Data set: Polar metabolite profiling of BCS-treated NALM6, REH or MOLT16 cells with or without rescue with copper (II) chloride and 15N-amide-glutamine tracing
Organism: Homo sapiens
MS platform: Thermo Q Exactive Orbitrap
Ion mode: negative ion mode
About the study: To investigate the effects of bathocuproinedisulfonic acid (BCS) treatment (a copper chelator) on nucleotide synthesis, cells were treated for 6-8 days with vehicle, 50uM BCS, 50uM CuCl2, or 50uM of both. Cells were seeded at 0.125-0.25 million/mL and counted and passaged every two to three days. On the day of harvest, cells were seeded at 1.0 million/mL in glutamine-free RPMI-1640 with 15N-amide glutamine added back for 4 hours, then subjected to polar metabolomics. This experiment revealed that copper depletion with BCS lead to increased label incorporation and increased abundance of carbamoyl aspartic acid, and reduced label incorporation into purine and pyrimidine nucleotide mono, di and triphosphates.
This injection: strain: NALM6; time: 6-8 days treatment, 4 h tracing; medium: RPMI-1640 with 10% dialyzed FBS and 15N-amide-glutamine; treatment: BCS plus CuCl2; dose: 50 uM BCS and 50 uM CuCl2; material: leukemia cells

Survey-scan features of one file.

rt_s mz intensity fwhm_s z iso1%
677 260.993 3.0e5 4 - -
677 335.044 2.9e5 9 - -
677 274.001 2.8e5 3 - -
677 362.993 2.5e5 6 - -
677 242.177 2.4e5 4 - -
677 276.073 2.3e5 4 - -
677 367.052 2.3e5 4 - -
677 338.073 2.2e5 4 - -
677 382.064 2.2e5 4 - -
677 320.063 2.1e5 4 - -
677 273.977 2.0e5 3 - -
677 275.980 2.0e5 4 - -
677 352.041 1.9e5 9 - -
677 294.083 1.8e5 4 - -
677 426.937 1.8e5 4 - -
677 503.056 1.7e5 4 - -
677 363.069 1.7e5 6 - -
677 427.054 1.5e5 4 - -
677 321.027 1.5e5 4 - -
677 319.079 1.4e5 6 - -
677 366.068 1.2e5 4 - -
680 350.976 2.3e5 4 - -
682 437.019 2.3e6 10 1 17
682 415.037 2.3e6 3 - -
682 529.953 1.6e6 12 - -
682 393.012 1.3e6 12 - -
682 379.033 1.1e6 10 - -
682 173.010 9.7e5 10 - -
682 135.073 6.4e5 7 - -
682 279.053 5.6e5 22 - -
682 307.048 5.2e5 12 - -
682 363.038 4.9e5 13 1 20
682 134.048 3.5e5 9 - -
682 302.052 3.5e5 9 - -
682 378.037 2.7e5 15 - -
682 317.015 2.6e5 12 - -
682 408.032 2.5e5 18 - -
682 126.021 2.2e5 9 - -
682 423.253 2.1e5 7 - -
682 452.994 1.7e5 22 - -
682 278.057 1.7e5 15 - -
682 213.079 1.6e5 9 - -
682 122.026 1.5e5 9 - -
682 241.013 1.2e5 8 - -
682 474.976 1.2e5 9 - -
682 388.966 1.2e5 3 - -
682 88.986 1.2e5 9 - -
683 228.997 1.0e6 10 - -
683 71.014 3.2e5 9 - -
683 735.980 2.9e5 9 - -
683 143.000 2.8e5 10 - -
683 185.113 1.7e5 12 - -
685 310.989 3.0e5 24 - -
685 373.101 2.0e5 9 - -
685 309.047 1.9e5 12 - -
685 357.971 1.9e5 9 - -
685 177.005 1.5e5 9 - -
685 445.005 1.4e5 22 - -
685 362.042 1.3e5 12 - -
685 114.058 1.3e5 10 - -
685 112.014 1.3e5 9 - -
685 129.094 1.2e5 9 - -
685 422.790 1.2e5 10 - -
685 267.036 1.2e5 12 - -
686 191.021 2.0e6 9 - -
686 133.016 1.3e6 10 - -
686 351.038 1.3e6 22 - -
686 261.949 6.3e5 13 1 9
686 135.036 5.8e5 9 - -
686 78.959 4.2e5 7 - -
686 106.997 4.2e5 9 - -
686 737.976 3.8e5 9 - -
686 157.125 3.7e5 9 - -
686 390.037 3.5e5 7 - -
686 205.036 3.2e5 7 - -
686 95.980 3.0e5 9 - -
686 116.037 3.0e5 9 - -
686 667.024 2.6e5 25 1 18
686 259.023 2.3e5 9 - -
686 372.004 2.1e5 10 1 22
686 207.005 1.9e5 9 - -
686 219.176 1.8e5 9 - -
686 142.016 1.8e5 9 - -
686 199.171 1.7e5 9 - -
686 100.986 1.7e5 7 - -
686 116.985 1.6e5 9 - -
686 98.967 1.5e5 9 - -
686 438.995 1.5e5 22 1 32
686 424.056 1.4e5 7 - -
686 422.985 1.3e5 13 - -
686 119.037 1.2e5 9 - -
687 391.033 1.3e6 7 - -
687 396.960 1.2e6 7 - -
687 341.073 6.1e5 7 1 14
688 128.001 2.1e6 9 - -
688 407.028 1.8e6 10 - -
688 96.970 1.5e6 9 - -
688 88.988 1.2e6 10 - -
688 89.025 9.7e5 12 - -
688 152.990 8.5e5 10 - -
688 115.005 8.2e5 13 - -
688 214.017 4.6e5 9 - -
688 172.959 4.0e5 4 - -
688 91.022 3.7e5 9 - -
688 154.016 3.1e5 10 - -
688 213.983 3.0e5 9 - -
688 130.024 2.6e5 9 - -
688 114.021 2.1e5 9 - -
688 115.042 2.1e5 9 - -
688 152.037 2.0e5 10 - -
688 115.078 1.9e5 9 - -
688 350.976 1.9e5 8 - -
688 166.056 1.7e5 9 - -
688 197.998 1.6e5 6 - -
688 96.009 1.5e5 9 - -
688 332.063 1.4e5 16 - -
688 170.011 1.4e5 6 - -
688 166.016 1.4e5 9 - -
688 128.999 1.3e5 9 - -
688 83.025 1.3e5 9 - -
688 383.047 1.2e5 8 - -
688 275.089 1.2e5 8 - -
688 123.058 1.2e5 7 - -
688 185.988 1.2e5 7 - -
689 257.982 2.1e6 7 - -
689 306.986 1.9e6 7 - -
689 602.988 5.3e5 8 1 22
689 259.985 4.2e5 6 - -
689 362.997 2.3e5 12 - -
689 259.978 2.1e5 6 - -
689 424.055 1.3e5 9 - -
689 426.031 1.3e5 13 - -
689 276.988 1.3e5 9 - -
689 366.971 1.2e5 18 - -
692 232.028 2.0e5 19 - -
692 451.074 1.6e5 18 1 25
693 334.011 1.2e6 13 - -
693 245.031 1.3e5 18 - -
693 423.000 1.2e5 10 - -
694 96.970 1.1e6 19 - -
694 117.021 9.2e5 13 - -
694 403.032 5.0e5 15 - -
694 135.073 4.2e5 4 - -
694 88.004 4.0e5 53 - -
694 134.047 3.4e5 9 - -
694 161.011 2.8e5 92 - -
694 130.024 2.3e5 42 - -
694 144.032 2.1e5 19 - -
694 126.021 1.7e5 66 - -
694 152.037 1.6e5 10 - -
694 200.987 1.4e5 18 - -
694 494.080 1.2e5 18 - -
695 414.991 1.4e5 10 - -
695 157.013 6.8e5 15 - -
695 206.032 6.7e5 19 - -
695 214.017 4.2e5 28 - -
695 72.993 4.0e5 13 - -
695 263.022 3.7e5 12 1 12
695 239.004 2.9e5 15 - -
695 71.014 2.7e5 30 - -
695 78.959 2.2e5 6 - -
695 246.991 2.1e5 9 - -
695 177.031 1.7e5 69 - -
695 127.017 1.2e5 24 - -
696 235.047 2.4e5 16 - -
696 365.018 1.9e5 14 - -
697 128.001 2.2e6 36 - -
697 87.009 1.1e6 7 - -
697 137.035 9.0e5 15 - -
697 149.011 6.5e5 12 - -
697 459.001 5.1e5 24 1 16
697 134.990 3.7e5 13 - -
697 334.023 2.7e5 12 1 16
697 277.057 2.7e5 12 - -
697 293.050 2.2e5 24 - -
697 488.051 2.2e5 16 1 19
697 319.012 1.9e5 9 - -
697 337.012 1.7e5 10 - -
697 332.044 1.3e5 12 - -
697 308.026 1.3e5 9 - -
697 275.041 1.3e5 24 - -
697 643.118 1.2e5 14 - -
698 188.021 8.6e5 31 - -
698 405.032 2.9e5 19 - -
698 316.012 1.5e5 9 - -
698 368.977 1.4e5 13 - -
699 364.992 1.5e6 3 1 16
699 602.988 1.4e6 3 1 24
699 421.043 8.4e5 15 - -
699 229.987 5.5e5 6 - -
699 276.988 4.3e5 3 - -
699 350.976 3.5e5 4 - -
699 426.938 3.4e5 3 - -
699 260.994 2.8e5 4 - -
699 624.970 2.7e5 6 - -
699 303.017 2.2e5 3 - -
699 275.014 1.9e5 6 - -
699 392.038 1.4e5 3 - -
699 382.064 1.3e5 6 - -
699 295.031 1.2e5 16 - -
